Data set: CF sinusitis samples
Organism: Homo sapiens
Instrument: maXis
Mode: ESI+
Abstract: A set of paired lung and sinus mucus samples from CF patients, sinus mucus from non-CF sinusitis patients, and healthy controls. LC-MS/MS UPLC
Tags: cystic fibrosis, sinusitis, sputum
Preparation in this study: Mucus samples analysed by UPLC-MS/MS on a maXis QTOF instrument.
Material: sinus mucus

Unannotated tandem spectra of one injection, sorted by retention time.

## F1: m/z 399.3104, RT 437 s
123.113:23 163.006:28 181.037:30 199.024:35 217.096:44 218.124:41 236.989:35 243.045:34 243.923:24 259.046:34 270.909:28 281.184:31 281.876:38 282.907:32 287.876:42 297.192:42 312.893:48 314.831:34 318.185:44 319.385:30 321.208:30 322.312:37 323.220:31 326.854:38 338.210:32 339.386:37 339.848:38 352.033:25 355.214:25 359.239:37 364.053:45 365.144:33 378.897:40 383.167:31 395.742:28 399.310:999

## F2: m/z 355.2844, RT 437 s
150.020:491 157.080:298 162.920:430 175.914:342 184.076:394 196.921:368 204.938:683 212.920:999 215.102:543 216.072:245 218.933:315 222.888:421 222.912:315 224.114:298 230.939:438 230.974:245 236.910:473 242.924:438 256.907:587 258.879:473 262.930:412 267.907:657 271.922:403 274.900:333 276.890:394 276.923:631 280.908:789 294.905:430 295.897:359 300.909:552 310.916:368 312.916:307 314.887:377 338.382:324 342.244:88 355.285:430

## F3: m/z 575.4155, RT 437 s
129.981:86 135.081:107 206.938:107 214.915:101 233.069:109 244.882:143 263.165:150 265.725:116 315.994:130 324.685:101 324.889:152 338.016:103 338.865:68 344.195:116 376.318:96 387.213:81 396.816:109 405.209:103 408.815:120 445.245:113 454.858:77 455.219:103 465.231:86 479.343:103 486.863:103 511.810:105 512.769:83 517.580:71 523.756:94 530.817:90 550.772:124 559.202:133 567.350:96 568.175:73 572.291:88 575.417:999

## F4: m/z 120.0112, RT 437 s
106.060:944 107.073:999 116.928:708

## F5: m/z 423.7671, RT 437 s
143.120:238 181.024:247 214.912:224 220.939:285 229.759:304 242.924:257 246.895:219 269.109:281 288.928:304 296.147:243 321.894:295 326.257:214 326.908:209 328.905:281 331.216:233 333.174:219 334.232:224 340.230:300 347.856:214 349.212:262 351.190:233 353.296:219 354.045:238 355.886:252 356.867:233 361.896:271 365.178:219 369.194:999 370.204:252 371.195:224 372.283:257 381.894:266 385.773:252 387.203:690 388.214:247 394.789:290

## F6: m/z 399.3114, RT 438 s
135.118:103 180.960:124 192.956:119 194.932:89 233.078:103 249.940:71 257.169:77 258.870:79 260.920:98 264.274:84 265.855:103 270.149:103 281.177:105 282.917:71 288.934:81 296.835:89 299.898:194 300.890:74 301.171:86 301.914:94 304.885:89 312.075:113 312.842:82 318.879:131 320.880:118 321.205:98 324.918:92 330.184:86 332.201:82 333.181:81 337.210:95 338.909:94 340.222:87 366.876:94 372.893:84 399.310:999

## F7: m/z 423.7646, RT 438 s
123.018:474 169.195:491 214.919:431 218.936:870 246.105:698 251.109:646 266.908:474 269.106:706 286.220:500 288.913:551 288.937:405 296.150:560 300.861:439 310.895:439 312.895:431 331.221:396 332.223:525 333.036:543 333.160:413 337.899:422 338.884:500 342.845:405 351.175:999 352.874:586 355.212:439 358.866:568 369.199:827 370.231:482 370.855:517 377.086:439 385.193:456 387.208:801 394.219:431 403.184:396 421.262:534 423.761:534

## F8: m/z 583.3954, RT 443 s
103.077:455 172.094:524 185.111:495 207.138:514 240.155:633 243.930:475 288.920:583 300.881:564 302.890:722 349.246:732 353.708:465 368.873:544 369.182:376 377.361:524 398.852:445 438.201:574 439.752:524 445.875:534 449.960:594 450.830:594 457.838:455 467.332:554 470.847:396 473.773:603 480.865:574 486.805:396 488.810:455 488.995:534 492.805:425 503.809:524 508.299:623 517.096:435 549.377:406 560.361:514 581.459:396 583.402:999

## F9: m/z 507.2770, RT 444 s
151.158:369 181.048:394 236.931:381 252.913:309 278.901:297 302.177:291 302.897:272 307.857:266 308.895:224 309.861:242 319.193:266 328.378:315 335.230:230 341.659:309 343.870:369 354.862:230 359.179:224 370.875:303 372.813:430 376.858:212 378.901:266 384.840:242 392.818:236 406.922:266 410.865:321 418.822:248 418.916:218 422.815:388 424.852:375 428.848:333 451.862:248 479.134:345 483.036:254 504.340:260 505.351:260 507.276:999

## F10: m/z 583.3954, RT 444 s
103.012:569 144.062:610 191.128:777 202.127:874 249.063:583 265.249:735 266.901:735 360.330:749 372.901:583 373.220:722 376.936:846 385.168:818 400.890:624 430.247:874 434.310:777 434.853:666 445.896:763 452.184:722 472.816:610 476.797:666 488.797:569 490.333:888 494.290:680 495.937:652 497.144:999 501.805:680 506.824:680 516.761:694 516.792:722 527.776:805 531.339:596 532.799:707 536.176:596 539.310:652 550.007:722 581.363:624

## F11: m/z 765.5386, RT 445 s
133.085:357 177.109:344 184.073:542 184.835:152 185.079:728 272.953:199 288.917:298 290.933:344 330.047:179 418.867:232 424.901:212 438.197:205 477.824:251 534.404:245 536.015:159 556.833:245 561.874:212 607.559:265 614.762:152 616.797:291 619.736:179 624.820:245 627.574:139 639.758:265 644.731:218 648.065:318 661.530:417 676.784:351 681.759:324 683.761:238 688.573:185 751.433:232 758.296:139 760.879:199 762.483:139 765.541:999

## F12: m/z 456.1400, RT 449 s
156.141:188 167.069:245 173.132:232 174.152:241 179.112:200 184.073:265 211.202:192 216.980:200 240.032:265 242.924:216 242.976:208 253.138:249 256.130:241 292.888:273 311.292:216 325.313:216 326.326:232 342.852:245 358.881:281 361.056:196 370.887:236 374.309:228 374.891:261 389.124:200 399.077:342 400.083:196 401.079:530 404.291:253 413.314:196 415.161:200 416.858:285 417.090:999 418.092:294 419.089:396 433.123:530 445.261:232

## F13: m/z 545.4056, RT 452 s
121.061:45 198.076:31 208.949:44 229.123:41 240.921:28 242.927:38 287.116:38 288.920:35 292.895:28 292.949:59 293.140:39 337.105:48 339.987:41 359.243:46 364.042:34 364.889:41 375.230:27 415.234:30 420.853:27 425.147:27 426.852:39 429.285:31 430.833:38 444.820:24 450.813:30 454.807:25 456.358:43 456.876:25 468.831:48 480.856:50 487.289:31 495.818:32 502.095:33 509.251:42 517.200:36 545.407:999

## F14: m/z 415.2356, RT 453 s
112.989:210 124.999:99 130.999:95 137.022:115 163.019:148 175.039:111 185.057:99 192.067:99 212.143:95 221.118:93 258.947:132 261.132:124 274.897:109 277.109:91 290.163:120 295.196:679 296.199:91 312.832:109 313.207:999 314.206:177 317.205:91 319.198:97 320.903:167 323.227:91 331.218:879 332.224:247 333.792:99 335.223:115 347.196:101 349.203:117 351.208:111 352.889:107 357.243:93 366.248:117 368.854:97 373.255:128

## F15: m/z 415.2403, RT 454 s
97.100:98 112.996:93 125.055:127 131.000:159 136.922:98 143.008:102 149.011:107 163.018:102 164.019:93 175.998:102 177.010:118 210.965:91 216.974:95 225.101:109 233.123:114 240.242:95 254.927:91 265.138:93 266.885:95 273.174:116 295.198:938 296.198:97 297.192:97 313.208:824 314.208:211 318.852:105 321.308:109 331.220:999 332.218:382 337.202:97 338.752:97 339.223:102 349.230:166 363.250:107 393.268:116 413.332:113

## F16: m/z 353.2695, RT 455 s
134.991:541 136.001:400 150.015:658 151.018:341 153.973:475 155.964:366 180.901:408 184.070:691 189.089:416 194.903:524 200.884:400 212.920:999 215.058:500 220.929:350 222.907:475 228.022:533 232.932:441 248.947:483 256.263:425 258.884:541 260.888:458 264.080:541 268.882:366 273.078:391 273.865:583 279.203:433 279.333:425 292.912:882 294.909:524 295.195:416 296.194:491 312.909:541 313.198:491 314.210:441 317.187:466 319.388:425

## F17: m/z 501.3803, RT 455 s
104.110:21 123.082:15 140.147:14 171.057:13 172.071:21 231.146:24 249.167:17 282.930:21 289.919:22 300.088:22 300.895:18 305.156:16 306.155:19 314.905:16 318.852:16 322.862:19 333.232:24 355.867:12 363.977:17 370.832:24 371.143:17 385.867:16 388.836:19 392.361:26 396.840:16 400.233:19 404.793:18 414.849:13 415.850:20 422.783:18 438.230:19 438.818:19 451.202:19 455.346:14 492.438:15 501.379:999

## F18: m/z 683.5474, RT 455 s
135.002:94 147.039:91 184.076:91 185.081:86 205.141:80 226.954:80 297.247:64 301.918:111 343.180:74 350.992:80 352.183:70 353.269:999 353.323:81 354.276:291 355.154:64 355.274:69 385.230:67 390.840:75 402.342:75 454.837:85 502.371:80 502.786:72 508.497:69 521.140:63 541.799:74 557.378:102 568.189:83 590.656:88 594.707:67 612.426:89 612.953:72 638.772:85 642.827:94 645.125:83 663.723:81 668.392:72

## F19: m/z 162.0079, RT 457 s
104.045:288 116.932:208 120.076:244 121.088:156 130.079:40 131.073:160 134.095:420 135.105:999 146.089:272 148.114:292 149.122:228 152.023:224 152.957:168

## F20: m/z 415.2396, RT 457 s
124.997:428 137.019:339 149.134:363 163.015:999 200.927:327 238.926:315 251.933:321 261.145:357 261.875:345 271.161:339 273.848:321 275.161:315 294.901:345 295.093:315 295.194:559 297.889:357 301.881:404 304.861:452 307.721:434 313.210:446 314.211:606 315.212:392 318.205:321 319.196:345 320.203:583 329.226:399 331.219:826 333.211:339 351.880:333 355.221:327 357.239:440 365.277:333 379.227:327 392.865:387 404.152:369 413.323:797

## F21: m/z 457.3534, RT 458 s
99.113:27 124.999:15 131.002:22 144.932:16 194.907:20 211.055:20 229.091:17 255.124:14 261.130:21 295.200:130 296.204:26 297.206:14 298.222:19 305.842:21 313.207:150 314.220:39 317.215:23 318.880:16 327.042:15 331.218:96 332.180:29 332.222:47 337.175:14 337.209:28 339.226:19 342.870:18 349.224:18 355.864:15 368.881:15 391.139:15 393.872:22 414.168:15 427.345:15 437.497:17 447.284:15 457.354:999

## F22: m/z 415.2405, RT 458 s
97.104:73 112.992:205 119.086:59 125.020:100 131.006:88 137.022:92 155.026:64 175.076:61 189.091:70 215.100:78 241.963:61 242.139:65 257.131:79 280.205:79 291.164:63 295.197:773 296.201:57 297.117:58 298.215:64 311.293:63 313.209:952 313.279:58 314.211:172 314.672:63 315.216:87 319.194:97 322.794:62 331.217:999 332.218:187 335.221:63 340.387:63 341.247:60 349.224:76 369.890:59 374.883:59 413.326:511

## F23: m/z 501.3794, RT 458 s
119.083:100 131.002:81 166.956:81 193.933:81 225.152:98 247.132:84 280.092:103 295.194:224 295.270:93 296.044:112 301.147:81 302.049:113 313.205:77 331.209:69 336.923:100 342.218:131 353.267:65 354.281:165 359.217:117 369.225:77 378.343:76 378.858:108 379.207:77 381.987:76 385.918:77 391.238:81 395.944:69 416.183:77 423.175:84 441.190:76 441.736:100 443.154:74 454.219:79 460.247:83 464.334:67 501.379:999

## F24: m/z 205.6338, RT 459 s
95.083:98 98.975:162 100.995:107 101.946:92 109.103:102 112.990:341 113.101:26 113.998:44 116.986:80 119.003:100 131.001:999 132.004:202 133.003:79 134.993:84 142.960:69 144.052:82 144.928:57 148.927:110 149.013:719 156.049:107 167.025:85 180.984:102 182.984:79 194.888:97

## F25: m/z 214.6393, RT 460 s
95.997:108 98.109:376 98.974:566 109.107:263 112.992:623 121.096:232 131.002:999 133.037:103 149.015:747 150.022:273 154.940:190 156.963:227 167.026:386 187.118:360

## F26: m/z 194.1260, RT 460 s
95.085:405 98.973:621 100.988:162 105.960:414 112.992:621 116.988:450 123.120:531 131.001:999 149.015:495 150.020:603 167.028:396 167.066:513 179.096:504

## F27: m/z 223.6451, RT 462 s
95.083:89 98.975:147 100.990:101 101.950:241 109.101:89 112.989:282 113.014:17 114.959:77 131.002:999 131.086:41 134.940:94 140.961:156 143.996:94 146.032:31 146.061:101 149.013:246 156.983:65 157.120:108 158.972:183 159.944:77 162.935:86 163.009:97 168.963:89 176.982:145 184.957:55 194.995:80 199.994:55 202.966:60

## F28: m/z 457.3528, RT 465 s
131.965:99 184.076:118 237.075:103 262.246:110 271.991:72 274.923:76 295.196:219 296.194:107 299.189:70 308.192:103 313.208:110 314.204:114 321.212:150 326.901:86 331.215:129 332.219:107 339.217:76 340.329:137 340.883:133 342.886:101 356.859:114 361.215:91 362.858:97 363.882:135 370.882:103 372.843:103 376.824:120 378.816:101 378.882:74 388.852:97 393.872:107 397.256:97 417.329:133 419.136:89 437.867:74 457.353:999

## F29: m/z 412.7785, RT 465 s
95.083:401 140.956:363 168.045:375 184.070:350 214.918:312 230.944:312 292.905:337 313.209:516 319.196:331 320.199:414 321.204:344 322.219:299 322.930:305 331.209:547 334.873:312 335.186:325 337.207:999 339.230:681 339.345:305 341.235:337 345.248:312 355.218:579 357.231:426 359.258:325 360.236:318 363.788:382 369.238:452 370.887:426 371.177:344 372.267:369 376.333:445 384.048:445 385.281:395 389.857:318 390.246:312 392.889:433

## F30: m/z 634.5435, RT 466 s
117.092:231 135.002:120 142.963:205 166.090:218 177.069:211 194.161:127 211.098:150 304.261:491 305.269:339 310.180:124 328.956:137 350.306:124 351.138:153 352.321:150 353.027:124 353.267:999 353.704:111 354.273:752 355.203:156 355.263:150 367.189:221 381.287:111 472.842:107 486.792:127 489.237:117 503.005:114 505.315:146 507.743:137 517.326:117 521.145:160 547.997:231 552.857:124 555.120:140 577.162:91 582.760:172 601.355:182

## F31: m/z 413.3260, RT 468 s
124.999:579 135.076:368 135.116:321 136.930:284 153.023:268 163.016:515 178.968:310 180.957:310 184.073:442 210.082:315 225.039:247 235.881:368 240.038:289 264.277:252 295.196:473 303.192:258 306.859:258 314.856:289 319.198:583 320.203:458 323.259:289 331.214:305 337.210:762 338.199:484 338.211:447 339.223:315 340.924:263 342.215:273 350.865:279 352.868:405 357.238:284 359.258:258 370.884:447 377.106:273 410.878:326 413.325:999

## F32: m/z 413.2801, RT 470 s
113.057:630 157.102:543 181.032:651 195.984:868 218.948:554 226.124:847 230.932:673 238.118:554 255.919:728 282.064:608 291.167:619 297.014:619 298.903:716 310.924:630 311.910:565 313.223:576 319.189:999 320.203:641 323.231:977 331.194:619 331.219:565 337.212:955 338.223:945 339.217:977 343.268:803 345.212:803 352.875:901 357.149:554 363.211:630 367.422:597 368.155:586 371.062:651 371.879:641 372.283:793 387.856:608 398.852:728

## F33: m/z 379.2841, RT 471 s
112.029:539 153.026:372 163.009:430 172.073:241 175.028:467 186.922:387 198.948:314 241.048:314 242.917:328 253.892:365 257.115:314 260.942:408 273.888:284 274.890:306 276.887:321 277.878:270 290.902:262 292.909:350 294.902:999 295.191:372 305.118:387 308.930:262 312.884:306 312.896:277 314.905:255 318.894:474 319.198:744 320.207:532 327.153:343 330.224:467 331.215:423 337.208:707 338.224:635 339.213:335 342.878:262 358.233:292

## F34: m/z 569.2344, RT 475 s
143.086:26 176.993:38 177.106:32 261.184:27 265.249:38 275.118:34 278.133:51 289.157:47 289.214:31 298.889:31 312.874:37 319.189:27 320.838:28 339.217:44 340.865:27 353.267:31 374.856:30 384.891:52 391.860:23 420.257:23 437.231:48 452.171:31 454.803:27 464.789:21 467.289:36 472.825:23 479.330:35 483.820:24 491.833:24 504.327:23 532.772:33 549.400:40 564.297:21 569.234:999

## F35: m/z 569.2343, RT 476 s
187.153:34 213.959:37 221.145:44 222.146:72 226.956:62 291.110:49 316.943:41 322.358:38 324.868:54 330.904:51 353.192:35 362.866:44 378.274:67 382.878:42 390.856:64 406.813:50 418.818:39 426.811:33 428.832:56 436.241:39 439.789:66 451.549:32 454.425:46 454.833:31 461.243:31 472.851:39 496.350:80 499.169:45 503.335:49 513.414:53 514.442:38 520.990:44 553.307:62 566.359:40 566.777:45 569.234:999

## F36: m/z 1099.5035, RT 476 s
192.122:20 258.166:21 528.590:13 553.255:15 565.271:17 567.094:17 567.336:19 569.001:16 569.068:24 569.232:999 569.552:14 569.689:17 570.159:17 570.237:396 571.237:148 571.315:14 572.224:32 573.229:16 573.504:13 577.100:14 609.238:15 701.411:15 714.400:20 719.708:18 720.712:21 811.610:19 950.460:15 972.788:18 972.943:20 975.708:16 979.622:21 984.087:18 990.735:17 992.120:15 995.727:17 996.556:14

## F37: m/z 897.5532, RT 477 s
274.161:110 276.983:75 293.137:77 435.813:103 512.355:98 552.614:63 553.259:999 553.934:68 554.264:334 555.256:84 556.279:70 599.224:114 614.555:63 624.785:96 657.707:70 660.251:96 694.875:65 700.315:152 715.778:154 724.762:68 744.667:124 751.466:65 766.588:107 771.594:142 772.158:89 787.726:98 795.683:156 801.702:103 808.574:96 826.665:110 829.167:98 831.593:82 839.595:68 840.703:84 854.470:70 857.101:75

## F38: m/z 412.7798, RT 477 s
163.022:297 165.947:245 177.974:288 181.027:254 184.073:278 185.074:245 193.202:231 195.174:236 204.184:231 210.916:245 250.114:273 258.057:292 319.197:839 321.216:306 333.196:236 337.212:999 338.207:438 339.219:420 344.941:283 348.885:250 351.869:269 354.139:273 354.165:273 354.870:245 358.259:302 368.888:259 370.212:278 370.892:396 372.160:273 372.767:259 373.151:254 374.887:259 381.155:335 381.657:288 389.186:231 404.805:250

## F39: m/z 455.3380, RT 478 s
107.087:220 224.227:142 224.904:164 226.957:146 240.942:181 242.924:132 264.258:121 278.286:181 289.157:146 292.902:284 299.089:174 303.133:149 309.066:192 316.946:135 322.878:188 330.879:171 334.873:188 336.886:139 337.208:195 338.869:117 341.240:139 345.203:146 347.225:142 356.040:181 359.854:92 364.836:171 367.216:139 388.899:121 389.480:103 412.861:217 423.184:107 426.852:121 437.339:114 453.310:146 455.336:999

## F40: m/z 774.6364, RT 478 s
123.042:141 124.998:113 160.113:137 184.074:999 185.080:111 186.079:137 242.279:96 244.259:120 294.932:98 295.818:102 335.204:113 340.307:96 385.265:124 387.280:124 487.214:120 502.880:113 510.395:81 519.406:92 591.561:83 599.502:87 606.250:113 615.715:115 616.782:83 625.208:156 631.694:143 632.780:81 634.754:100 637.570:83 638.787:94 642.903:115 667.759:105 676.852:85 754.606:81 770.627:85 771.610:85 772.628:235
